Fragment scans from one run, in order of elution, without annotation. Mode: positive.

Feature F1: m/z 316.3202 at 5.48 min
316.322  100,
106.051  13,
246.009  9,
98.102  8,
300.274  7,
284.036  7,
314.314  7,
281.095  7,
277.210  7,
97.098  6,
154.012  6,
212.184  6,
216.180  6,
271.885  6,
282.288  6,
266.725  5,
279.699  5,
190.003  5

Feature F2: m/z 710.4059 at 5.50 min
710.403  100,
199.167  29,
261.144  22,
334.923  18,
228.050  18,
649.806  18,
655.837  18,
680.365  17,
699.914  17,
331.243  16,
392.217  16,
691.384  16,
644.363  15,
438.197  14,
437.189  14,
707.474  14,
138.912  13,
278.097  13

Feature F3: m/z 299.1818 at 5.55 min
299.182  100,
282.275  42,
240.238  14,
252.258  12,
270.866  11,
257.248  11,
268.245  11,
169.088  10,
220.208  10,
239.230  10,
253.177  10,
279.836  9,
281.239  9,
163.144  9,
253.229  9,
297.241  9,
297.169  8,
133.098  7

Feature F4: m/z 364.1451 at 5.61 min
341.126  100,
359.144  53,
226.862  41,
362.306  38,
226.953  34,
254.085  34,
316.162  34,
197.995  33,
361.344  32,
311.241  29,
123.112  29,
315.292  29,
344.335  29,
364.149  28,
311.122  26,
342.138  25,
362.204  25,
321.154  24

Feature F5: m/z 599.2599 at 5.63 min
599.261  100,
311.128  33,
287.161  14,
597.569  12,
338.107  11,
503.911  10,
227.200  10,
107.087  9,
116.939  9,
153.124  9,
597.408  9,
574.324  8,
142.938  8,
202.946  8,
597.282  8,
271.148  7,
327.073  7,
396.102  7

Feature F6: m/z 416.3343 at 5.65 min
416.334  100,
413.277  32,
259.154  30,
136.925  28,
189.148  28,
399.304  28,
347.188  26,
119.088  25,
408.798  25,
235.159  24,
327.152  24,
275.204  23,
347.229  23,
414.353  23,
252.147  21,
104.061  21,
229.145  20,
193.115  18

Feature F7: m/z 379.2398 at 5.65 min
311.124  100,
312.128  43,
377.224  30,
315.681  26,
136.049  24,
282.164  22,
234.290  20,
379.240  20,
377.165  19,
159.114  18,
265.181  17,
163.075  17,
267.188  16,
292.246  16,
295.193  15,
125.849  14,
243.941  14,
371.209  14

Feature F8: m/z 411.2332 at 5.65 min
411.235  100,
343.128  35,
139.114  31,
243.105  24,
307.143  23,
300.196  22,
409.210  21,
274.854  20,
341.129  19,
391.299  18,
194.029  18,
332.230  18,
279.147  17,
344.131  17,
285.026  17,
408.283  17,
409.254  17,
109.065  17

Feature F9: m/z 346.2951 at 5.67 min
308.291  100,
233.103  89,
107.114  86,
296.123  80,
122.080  73,
185.118  69,
303.231  69,
178.014  67,
249.750  66,
119.025  62,
311.244  58,
327.203  58,
344.139  56,
107.081  53,
300.189  53,
249.112  52,
287.164  50,
233.152  45

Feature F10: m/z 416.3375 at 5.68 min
243.944  100,
203.104  96,
135.087  95,
209.969  89,
309.208  86,
119.086  82,
311.115  82,
329.312  65,
347.073  60,
349.138  60,
413.265  60,
356.198  54,
191.104  53,
211.141  53,
275.174  53,
240.984  51,
305.203  49,
375.108  47

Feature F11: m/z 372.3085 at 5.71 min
372.309  100,
305.213  5,
309.719  5,
314.042  4,
302.947  4,
316.180  4,
162.106  4,
327.232  4,
370.280  4,
216.180  4,
155.145  4,
313.238  4,
361.185  4,
147.083  3,
211.188  3,
258.805  3,
229.188  3,
274.742  3

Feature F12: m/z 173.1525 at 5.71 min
103.072  100,
91.054  80,
117.092  70,
135.050  66,
173.154  66,
101.052  50

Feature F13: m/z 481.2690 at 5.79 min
481.271  100,
478.783  14,
292.204  7,
479.341  7,
416.231  7,
252.127  6,
466.349  6,
447.281  6,
461.937  6,
373.190  6,
137.905  5,
141.992  5,
197.161  5,
289.936  5,
417.735  5,
432.367  5,
478.293  5,
385.240  5

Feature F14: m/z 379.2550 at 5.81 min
379.251  100,
311.125  28,
227.176  28,
313.260  28,
317.271  27,
195.067  25,
377.196  25,
336.163  24,
377.246  23,
267.167  22,
323.179  22,
271.220  21,
261.102  20,
314.208  20,
312.133  18,
359.247  18,
128.954  17,
277.181  17

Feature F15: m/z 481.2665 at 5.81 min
481.270  100,
444.746  21,
406.194  19,
478.335  16,
218.954  15,
398.763  15,
292.160  14,
308.166  14,
385.150  13,
275.111  13,
343.205  11,
199.167  11,
275.190  11,
435.244  11,
378.194  10,
110.067  9,
343.121  8,
475.271  7

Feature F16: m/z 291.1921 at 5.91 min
291.194  100,
163.063  16,
275.204  16,
183.144  15,
231.205  14,
242.132  14,
113.014  13,
203.151  13,
158.961  12,
151.111  12,
276.202  11,
258.213  10,
253.187  9,
288.913  9,
225.147  7

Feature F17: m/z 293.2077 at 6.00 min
293.207  100,
275.198  79,
291.191  54,
177.131  29,
105.066  26,
226.947  26,
111.118  23,
235.217  22,
241.185  20,
274.095  20,
232.790  20,
271.092  19,
191.176  16,
217.197  16,
291.154  15,
273.108  14,
170.886  14,
276.205  12

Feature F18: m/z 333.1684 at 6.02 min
253.214  100,
254.221  23,
289.090  11,
255.209  11,
273.164  10,
290.170  10,
186.847  10,
295.155  10,
292.160  9,
268.154  9,
331.189  9,
267.161  9,
160.105  8,
225.108  8,
256.167  8,
234.098  7,
213.749  7,
291.188  7

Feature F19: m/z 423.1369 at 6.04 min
355.148  100,
357.166  61,
109.101  45,
420.280  45,
356.154  42,
384.190  41,
313.214  39,
357.152  36,
405.264  33,
142.933  32,
308.861  32,
361.159  31,
393.183  29,
386.053  28,
254.227  27,
329.196  27,
383.168  27,
269.155  23

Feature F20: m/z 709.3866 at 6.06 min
227.199  100,
680.401  80,
386.205  60,
694.748  57,
700.372  56,
581.323  49,
399.276  48,
284.107  46,
435.223  46,
129.087  45,
149.058  43,
408.194  43,
706.892  43,
575.335  42,
707.447  42,
325.146  41,
407.005  41,
481.243  41

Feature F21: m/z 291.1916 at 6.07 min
291.194  100,
289.158  27,
220.932  17,
289.218  17,
272.135  16,
177.100  16,
233.088  15,
288.052  15,
245.189  14,
179.070  14,
289.290  13,
224.935  13,
95.084  12,
238.949  11,
248.162  10,
289.124  10

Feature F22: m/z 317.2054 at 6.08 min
299.205  100,
317.207  64,
300.202  59,
231.121  44,
111.120  41,
273.188  39,
297.914  36,
315.345  35,
139.004  33,
301.211  30,
261.215  27,
298.306  27,
315.192  26,
315.155  23,
285.131  21,
165.082  21,
270.804  19,
266.069  16

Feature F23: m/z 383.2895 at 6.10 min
377.889  100,
104.069  85,
153.080  84,
237.219  82,
383.290  81,
209.050  77,
381.316  77,
318.239  76,
366.272  71,
147.077  68,
219.214  66,
289.141  65,
359.180  61,
154.116  60,
381.247  60,
181.122  58,
129.063  56,
313.165  56

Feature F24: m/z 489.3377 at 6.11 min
489.342  100,
487.316  11,
466.262  6,
339.171  6,
290.238  6,
351.866  6,
235.147  6,
133.080  6,
444.217  6,
402.281  5,
243.167  5,
423.212  5,
445.187  5,
223.186  5,
366.291  5,
437.186  5,
473.014  5,
358.143  5

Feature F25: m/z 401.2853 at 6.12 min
401.288  100,
399.168  12,
358.147  12,
251.872  11,
386.871  10,
291.199  9,
325.190  8,
316.191  8,
254.736  8,
296.295  8,
399.209  8,
399.285  8,
297.101  7,
353.944  7,
273.184  7,
287.141  6,
357.149  6,
359.142  6

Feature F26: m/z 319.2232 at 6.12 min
317.214  100,
319.219  82,
249.147  42,
301.215  41,
317.283  38,
216.201  37,
299.197  36,
191.845  34,
240.169  32,
302.944  32,
273.192  31,
317.087  28,
239.162  27,
286.319  26,
282.756  25,
317.143  15,
317.689  15,
302.747  11

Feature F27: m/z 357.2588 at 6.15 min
107.071  100,
357.257  91,
299.157  54,
187.033  25,
89.079  23,
289.173  22,
124.987  21,
288.920  20,
318.144  20,
342.204  20,
163.085  20,
192.210  20,
107.085  20,
329.193  19,
355.129  18,
88.870  17,
300.169  17,
340.230  17

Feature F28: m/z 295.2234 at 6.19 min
293.206  100,
221.118  82,
133.100  57,
259.205  50,
226.952  48,
142.135  44,
249.210  44,
266.248  42,
293.131  39,
257.247  38,
260.206  38,
151.109  37,
219.214  35,
221.782  34,
255.222  34,
277.223  33,
181.175  32,
277.258  31

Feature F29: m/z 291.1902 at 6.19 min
291.191  100,
217.153  28,
289.152  21,
271.227  17,
142.092  11,
135.052  10,
187.095  10,
263.730  10,
128.913  9,
275.194  9,
201.082  8,
233.097  8,
77.971  7,
175.077  7,
187.842  7,
202.991  7,
258.098  4

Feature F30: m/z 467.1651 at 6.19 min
399.178  100,
147.923  17,
319.214  17,
355.226  14,
422.922  14,
210.108  14,
465.207  14,
401.195  13,
422.214  13,
400.186  12,
429.224  12,
402.194  12,
465.362  12,
187.098  11,
465.240  11,
464.375  10,
222.910  10,
103.050  10

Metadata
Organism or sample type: Homo sapiens
Instrument: maXis
Preparation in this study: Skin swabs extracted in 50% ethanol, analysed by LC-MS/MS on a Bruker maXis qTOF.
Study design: Skin swab samples were collected from 17 facial spots of one volunteer every day for 10 days to map the skin surface chemistry over time. Beauty products used by the subject were also analysed to relate skin molecules to product exposure.
Time: day 10
Material: facial skin swab
Study: 3D molecular analysis of skin surface Time Course -man-Face. MS/MS Data
